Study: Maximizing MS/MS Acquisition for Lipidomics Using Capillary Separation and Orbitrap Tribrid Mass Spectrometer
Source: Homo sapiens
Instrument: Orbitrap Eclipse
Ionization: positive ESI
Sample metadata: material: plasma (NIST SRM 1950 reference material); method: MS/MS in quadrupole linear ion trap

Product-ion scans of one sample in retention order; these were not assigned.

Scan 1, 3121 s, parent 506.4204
#mass;I(rel)
88.0731;100
102.1071;12

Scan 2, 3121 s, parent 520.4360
#mass;I(rel)
59.9000;11
73.0840;5
81.0440;4
85.0160;5
88.0540;54
101.8520;6
104.0911;44
129.0450;7
132.9110;5
150.1191;6
156.9140;4
159.0701;21
179.1620;5
184.0440;100
222.7470;4
238.9700;11
264.2350;20
280.1910;11
299.0180;20
300.2890;7
345.6931;4
346.1701;7
359.7930;5
360.2070;4
361.1280;5
384.7881;13
410.1960;6
426.3320;5
461.0090;5
502.2191;27
502.6801;8
503.1451;8

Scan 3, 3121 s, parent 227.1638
#mass;I(rel)
54.9460;100
73.0030;19
83.0561;47

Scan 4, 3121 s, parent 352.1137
#mass;I(rel)
54.9791;4
73.9321;5
99.0670;100
100.9500;9
102.0710;10

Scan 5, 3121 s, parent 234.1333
#mass;I(rel)
57.0131;100
95.0831;6
101.1090;6
118.1410;6
123.0130;8
179.1301;94
217.0401;7

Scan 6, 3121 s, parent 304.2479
#mass;I(rel)
54.9000;14
56.9010;10
69.0581;100
71.0380;14
73.0130;10
81.0561;16
83.0300;17
95.0281;6
97.0100;6
99.0460;32
102.0431;12
103.0051;4
104.9530;5
113.0061;54
115.9250;7
117.0840;12
134.0440;7
135.0481;12
142.9730;13
149.1750;6
168.8440;5
199.1441;22
215.1501;24
224.8760;4
226.8870;9
229.0410;9
229.9131;4
243.7661;6
246.0070;5
259.9731;6
262.0650;6
286.2700;13
286.9660;6

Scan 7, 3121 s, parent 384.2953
#mass;I(rel)
56.9500;21
58.9690;63
70.9520;10
88.1130;21
99.9890;5
102.0711;34
117.0751;19
121.9630;4
123.0010;12
125.0700;10
128.8791;7
140.8801;6
141.9381;12
145.0170;4
157.0411;7
160.9320;6
165.9691;6
174.8800;5
184.7861;5
197.0261;14
197.9631;6
201.9630;9
205.1200;6
212.9220;9
213.9910;6
214.9260;9
233.2670;5
238.0511;5
268.2930;7
288.0640;6
306.9241;8
309.7860;5
321.1211;7
327.0491;6
328.0171;7
356.7330;100

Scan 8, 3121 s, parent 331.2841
#mass;I(rel)
54.9091;11
56.9250;18
69.0600;6
70.9660;19
81.0390;11
83.0500;19
85.0140;16
90.9740;12
92.0210;9
95.0360;9
99.0140;100
101.0381;4
107.0620;5
107.8640;9
109.1120;9
111.0170;8
123.0330;8
148.8941;9
164.9730;6
174.9960;8
177.0241;10
211.1051;5
213.0620;4
222.9431;6
224.1961;4
227.0581;4
257.3070;11
270.9470;7
294.9180;4
313.2690;27

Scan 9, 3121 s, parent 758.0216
#mass;I(rel)
86.0780;5
149.1080;7
167.0881;6
184.1030;100
221.1750;5
224.9531;6
299.0940;31
345.1590;6
355.1430;6
358.8690;10
384.7410;6
400.8371;5
414.9310;8
426.7581;5
429.0500;10
468.8651;5
552.8990;12

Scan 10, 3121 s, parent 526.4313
#mass;I(rel)
56.9270;25
58.9781;21
84.0780;15
88.0260;42
102.0790;79
111.0960;12
123.1180;15
133.0651;100
145.0791;17
177.1180;39
217.8391;19
227.1620;16
239.1750;14
257.2231;32
277.1601;24
284.0180;14
309.1880;13
315.2170;15
321.1481;16
324.1660;13
327.1660;48
341.3900;12
361.4460;24
385.1640;26
400.4921;18
400.9710;21
406.6590;16
407.2870;14
427.4621;39
446.2670;22
449.3050;14
468.3800;19
476.4501;61
481.0681;24
482.3170;23
491.2440;14

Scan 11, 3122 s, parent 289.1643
#mass;I(rel)
56.9910;22
71.0721;22
80.9470;33
83.0300;13
84.9841;26
88.0730;36
89.0030;9
95.0530;38
99.0220;100
107.0411;23
121.0701;78
128.8600;9
137.0140;14
143.0550;9
145.0690;13
149.0150;15
149.9440;14
157.0880;15
160.9540;22
163.0191;37
165.9231;13
175.1361;17
187.1661;11
203.0540;11
205.1941;16
212.2120;9
216.9780;15
219.0170;21
229.0371;34
231.0820;9
247.2970;13
254.0290;18
260.9450;10
271.1600;28
271.8701;12
273.0510;9

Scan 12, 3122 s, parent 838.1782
#mass;I(rel)
86.0171;5
102.1121;100
184.0820;21
298.0070;9
356.6550;5
442.7591;6
468.8450;9
499.7340;6
511.0331;17
511.4850;6
517.7750;5
525.9091;13
535.7430;5
552.9330;66
561.9501;7
584.9750;28
595.1230;4

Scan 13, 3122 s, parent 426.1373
#mass;I(rel)
88.0950;6
101.1390;29
228.9981;16
270.9741;16
349.1710;5
355.7780;100
369.7000;4
383.8411;33
409.2271;4

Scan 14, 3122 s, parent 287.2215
#mass;I(rel)
56.9980;25
57.9810;17
65.0260;16
69.0380;83
72.9840;10
81.0920;29
82.9550;20
84.1001;8
92.8900;10
97.0611;19
99.0290;100
107.0880;10
108.9151;11
121.1131;24
123.1430;20
125.1220;21
135.0581;29
145.0490;19
147.0280;21
149.0981;25
161.0300;26
162.9621;18
166.9450;18
172.8200;11
185.1700;9
189.2220;9
199.1131;10
203.1830;9
213.0640;13
217.1030;16
225.1470;12
226.9490;25
245.0490;15
258.9810;13
269.0710;52
270.8850;9

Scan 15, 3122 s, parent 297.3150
#mass;I(rel)
54.9700;17
56.9631;29
68.9420;13
71.0410;7
72.9830;21
75.0410;8
81.0991;10
83.0920;12
85.0381;10
91.0331;16
92.0500;6
93.0930;10
95.1081;4
96.9930;12
111.0820;11
121.0810;5
135.0160;7
199.1511;4
225.0390;26
225.9731;11
227.0540;100
229.0071;18
241.3021;4
279.1130;7
280.9000;6
281.2701;6
283.0110;12

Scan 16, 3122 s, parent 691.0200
#mass;I(rel)
80.9370;16
102.0780;57
178.9690;20
356.6660;53
369.3090;30
380.9701;41
381.8191;16
395.2390;20
399.1681;65
409.2790;23
422.8681;77
435.7310;17
440.8101;34
441.1681;16
464.8331;58
469.8440;22
484.1150;29
485.4141;20
493.9850;17
497.7850;23
506.8081;70
510.9991;27
512.0370;16
520.7441;17
521.8230;79
539.9271;27
543.7360;27
548.9401;100
549.3821;25
553.9380;34
567.3641;17
579.7791;16
581.0300;21
631.0370;31
632.4540;22
673.4250;28

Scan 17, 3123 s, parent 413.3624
#mass;I(rel)
56.8920;43
68.9860;10
71.0630;58
85.0720;49
101.0530;26
101.8900;13
111.0550;33
115.0130;16
129.0480;44
133.0440;18
145.1410;8
177.1021;9
189.0400;32
199.1020;7
203.1410;11
220.0820;7
251.2021;12
269.2090;7
283.0461;7
295.3210;9
299.3330;12
301.0460;8
306.0570;7
313.0891;16
333.2670;9
355.3990;31
355.7790;15
357.3120;18
357.7670;100
365.7430;7
367.2331;8
371.0810;7
371.7981;9
384.9120;7
386.0650;20
395.4261;20

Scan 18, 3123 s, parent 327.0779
#mass;I(rel)
72.9161;7
91.0680;6
98.9650;13
102.1370;5
152.8341;5
154.0021;5
221.1160;74
224.9691;38
227.0480;7
233.0430;6
234.0600;6
239.0670;100
252.0050;5

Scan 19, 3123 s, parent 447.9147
#mass;I(rel)
56.9540;5
73.0551;19
74.9630;8
90.9120;14
93.0670;5
99.0280;100
102.0561;14
119.0540;8
145.8650;5
149.0430;22
161.0110;5
167.0991;5
208.8971;40
210.9970;14
223.1521;8
226.2131;7
227.0441;9
310.1430;5
318.2991;10
319.0170;9
320.7231;10
321.0370;18
325.8091;11
326.9871;14
344.0660;21
358.8940;6
360.1991;16
361.0211;19
361.9401;52
362.3830;4
385.3491;6
388.3200;8
401.9820;5
430.3290;10
431.1511;8
432.1360;7

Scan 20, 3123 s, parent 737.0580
#mass;I(rel)
88.0891;15
102.0690;100
415.0421;5
427.9260;7
468.8690;6
469.7981;7
510.9900;5
511.8461;17
552.9690;8
553.7680;8
554.0800;14
586.0610;6
587.9920;6
620.7341;5

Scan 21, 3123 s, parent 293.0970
#mass;I(rel)
57.0040;9
68.9720;7
71.0740;9
83.0440;5
95.0910;5
101.0831;100
105.0300;4
109.0930;11
123.0141;59
125.0781;5
136.9981;5
148.9500;18
161.1360;4
177.0111;9
181.0291;6
197.0801;9
233.1850;6
237.2250;12
275.0741;6

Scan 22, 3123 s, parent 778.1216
#mass;I(rel)
88.0880;12
357.6910;14
358.9670;16
385.7621;19
386.6551;24
387.1920;10
401.0001;12
427.7391;9
428.8521;44
443.7720;23
444.9061;8
469.7430;11
470.7650;50
471.1730;24
485.6680;17
511.9001;25
512.9660;100
515.9010;9
516.7370;49
517.1590;12
517.8010;8
527.8931;9
528.7111;17
539.7010;14
543.7980;11
544.7670;59
549.0580;9
553.8280;12
566.0450;12
566.8331;25
570.7270;8
580.9141;46
593.7670;8
594.1650;23
607.9620;50
718.0460;50

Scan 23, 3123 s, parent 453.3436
#mass;I(rel)
71.0650;4
88.9210;6
100.0461;9
121.1581;12
149.0210;9
209.1420;15
210.1670;16
226.2640;12
228.2550;9
326.3080;4
326.7731;5
336.2810;18
349.2330;5
355.9940;5
369.0821;4
425.0060;5
434.8100;6
435.3781;100
436.0230;8

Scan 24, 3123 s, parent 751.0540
#mass;I(rel)
88.0831;100
89.0881;10
285.0991;8
424.0991;6
484.3230;5
485.2830;7
552.7800;4
554.9820;6
583.0681;7
630.8630;4
733.3160;8

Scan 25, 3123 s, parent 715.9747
#mass;I(rel)
356.7190;24
382.8440;6
384.7700;66
398.7350;11
399.7170;31
400.7150;14
401.0920;7
425.6951;7
426.0140;12
426.8080;97
440.7800;12
441.8011;30
454.7220;8
468.0110;13
468.8690;74
472.8430;9
477.7890;7
483.8130;29
484.3130;6
496.0320;7
510.9500;100
514.8831;46
515.7921;6
521.6271;10
521.9360;15
522.9921;9
526.8840;10
535.7650;7
536.7610;11
543.0120;29
564.0650;22
564.8381;12
578.0670;6
578.9710;43
591.8740;13
605.9670;38

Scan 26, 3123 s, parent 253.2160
#mass;I(rel)
54.9090;16
56.9740;93
58.9971;19
66.9930;15
68.9540;23
71.0231;21
80.9290;37
83.0461;18
85.0011;13
88.9681;12
95.0910;38
97.0740;13
99.0461;100
102.0630;10
107.0440;10
109.0911;23
111.0730;8
121.1310;17
123.0490;46
132.9761;20
135.0871;13
136.9701;13
141.0560;68
143.0430;9
154.9961;10
165.0931;10
169.1171;20
179.1331;39
193.0641;8
197.1280;82
206.9861;20
210.1290;9
210.9621;25
217.0241;12
225.1051;15
228.8110;11

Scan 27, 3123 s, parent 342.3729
#mass;I(rel)
54.8950;16
56.9771;100
66.9680;15
71.0580;15
71.8971;11
73.0630;37
81.1010;10
85.0760;22
86.0870;8
88.0400;12
99.0270;81
100.0160;47
102.0670;16
109.1301;12
111.0150;11
112.9541;8
124.1430;12
132.8780;6
137.0841;8
148.9970;9
172.8260;7
175.0311;6
176.9601;8
182.9631;5
202.0321;6
210.9460;6
223.0560;13
239.0931;5
239.9451;10
242.1730;11
247.9371;6
251.0890;6
296.3510;7
300.0500;21
324.9820;15
326.0351;9

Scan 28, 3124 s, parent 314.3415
#mass;I(rel)
55.0051;42
57.0090;4
79.0210;5
81.0281;44
91.1040;93
91.9980;63
99.0451;14
148.9881;38
150.0190;30
225.1160;100
226.0640;5

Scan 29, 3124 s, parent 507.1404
#mass;I(rel)
89.0730;17
102.0960;15
104.0981;12
105.9580;6
122.9910;100
123.9270;31
133.1690;5
142.0330;6
182.9501;7
202.1350;6
273.0351;5
320.1380;8
353.7830;38
355.9260;5
367.7920;12
372.7800;5
380.3500;5
381.9420;81
394.6690;6
396.0410;8
397.7131;4
404.2731;11
412.0890;32
421.4030;4
423.6760;42
424.0901;21
431.0680;6
461.9001;6
465.3490;10
466.3710;9
472.1860;5
479.3770;6
479.7150;17
481.9440;4
490.1660;9
496.2980;6

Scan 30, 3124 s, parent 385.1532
#mass;I(rel)
57.0440;11
71.0530;20
73.0150;18
83.0131;5
87.9600;9
88.9550;6
91.0680;12
101.0500;18
102.0971;12
111.1200;70
129.0070;100
147.0520;48
149.0990;7
167.0231;5
222.0950;7
222.9260;6
224.0771;6
224.9951;8
226.1060;14
226.9861;27
228.0271;14
241.1211;11
241.9460;5
281.9921;6
284.8500;13
285.1741;10
299.1441;7
299.9311;5
355.0201;39
359.9670;6
370.1160;4

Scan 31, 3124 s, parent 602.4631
#mass;I(rel)
66.8940;11
81.0690;10
88.0790;18
97.1021;6
102.1050;100
109.0680;5
111.0530;5
121.0470;5
123.0831;5
150.1320;7
151.1031;5
247.7320;6
251.9750;6
263.1081;6
264.2710;7
265.2891;6
355.3240;7
385.0291;5
412.4930;10
412.9290;9
426.8590;7
427.9380;9
439.2670;8
451.2460;6
453.9390;5
454.4450;5
454.7510;11
455.1690;8
469.8140;6
480.3551;8
485.0750;8
497.1041;6
511.8441;19
525.8170;10
560.5450;6
567.4841;18

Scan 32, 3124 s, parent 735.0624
#mass;I(rel)
74.0880;16
88.0960;19
102.1160;100
212.1611;5
258.1300;4
346.9731;4
381.4261;4
382.9460;9
396.2070;5
397.6821;12
412.8231;5
438.6920;6
439.6891;5
454.7740;6
466.7890;11
470.6581;11
485.2501;6
508.8851;14
523.9000;18
537.9700;4
549.9140;4
550.9200;43
551.6061;9
561.6960;5
582.8200;10
583.3201;12
590.4120;4
607.3460;4
619.6721;6
620.3990;5
652.7571;6
656.8740;11

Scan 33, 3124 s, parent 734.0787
#mass;I(rel)
74.0450;14
88.1050;30
102.0740;100
102.9310;4
184.1440;55
347.0351;8
352.3051;7
358.6570;4
359.3560;4
372.7430;5
384.0580;4
397.7810;6
400.0381;5
411.7470;4
453.9890;6
456.5571;8
468.8840;5
484.6850;6
495.6650;6
497.1420;5
509.0131;6
510.7420;5
514.9170;11
522.7380;12
523.1650;9
523.8190;6
524.2781;6
526.8710;5
542.6830;4
549.9780;15
555.8020;7
563.9741;9
579.1030;4
582.1970;6
582.6930;5
619.4271;6

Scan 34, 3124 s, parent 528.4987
#mass;I(rel)
59.8900;11
85.0870;5
104.0550;63
184.0331;100
202.2221;9
465.6840;10
511.3180;13
511.6550;4

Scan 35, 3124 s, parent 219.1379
#mass;I(rel)
45.9390;5
54.9790;18
55.9390;9
59.0681;4
67.9470;4
68.9940;4
83.1110;13
84.0190;12
87.0340;5
90.1011;4
100.1291;100
101.0320;13
102.0410;9
110.9941;25
111.9650;29
123.0200;5
128.1091;5
128.9441;7
130.0170;8
147.0701;5
155.0410;13
156.0190;57
158.9401;6
162.0160;4
173.2030;6
174.0510;28
176.0351;7
199.8790;6

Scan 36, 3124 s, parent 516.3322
#mass;I(rel)
102.1110;100
118.8470;4
355.3060;5

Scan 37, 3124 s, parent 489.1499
#mass;I(rel)
73.0461;18
74.0300;36
89.0730;7
95.0710;17
100.9570;8
102.0960;14
105.0060;100
119.9550;13
122.9680;66
166.9780;10
207.0520;8
230.8871;8
239.2490;8
240.9210;8
250.9270;9
297.8460;11
303.2020;17
305.2680;13
307.1790;11
311.1620;7
326.2810;13
328.3130;8
359.2080;18
372.1440;13
376.9940;14
392.1350;9
400.8620;52
410.9530;29
411.3410;10
418.1500;7
418.7381;43
419.0790;56
429.4871;7
446.8560;11
447.3270;9
471.3970;19

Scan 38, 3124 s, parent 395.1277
#mass;I(rel)
56.9890;39
59.0000;17
80.9800;10
88.1100;8
89.0250;7
90.0560;7
95.0300;14
96.9980;19
98.9050;10
103.1270;15
105.0280;8
121.0220;100
123.0860;11
156.8740;9
197.0401;64
215.0570;7
224.1960;7
224.8600;22
225.1780;49
263.7370;13
283.0100;11
301.0620;25
305.1080;9
306.1110;7
317.0440;16
335.2640;17
342.2550;6
349.1320;8
351.1710;15
352.7361;27
353.1301;8
353.6770;15
354.9280;10
360.2891;14
366.8070;10
367.2880;23

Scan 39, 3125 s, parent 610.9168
#mass;I(rel)
72.9200;10
149.0491;22
150.0610;6
167.0770;7
221.1830;7
222.1790;20
225.9091;5
239.1430;18
239.9611;15
281.0050;7
284.9451;32
285.9040;9
286.2080;5
299.0370;23
300.0300;15
355.1210;61
356.0570;100
372.9131;7
378.8750;6
384.8500;21
399.7540;7
419.9441;10
425.7050;6
426.7791;11
430.5231;10
445.7040;9
454.6920;5
463.0420;8
468.9800;11
474.7160;5
511.1670;17
514.7640;18
524.8780;6
537.8670;6
542.6660;10
543.1580;6

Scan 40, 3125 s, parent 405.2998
#mass;I(rel)
57.0191;23
70.9431;61
81.0100;15
84.9540;33
91.1221;33
94.9640;16
102.0190;36
127.1700;16
143.0280;15
149.0131;60
150.1031;20
166.9800;21
169.0191;22
171.1140;14
201.9961;23
221.0520;17
222.0870;17
223.0320;24
224.1521;35
224.9850;38
226.0261;55
226.9800;100
228.0810;73
238.9440;18
239.9921;34
240.8820;19
241.2101;30
241.9510;35
297.0351;29
298.0760;90
300.1971;15
301.1960;19
302.0130;22
315.0500;19
363.0451;18
377.1150;18
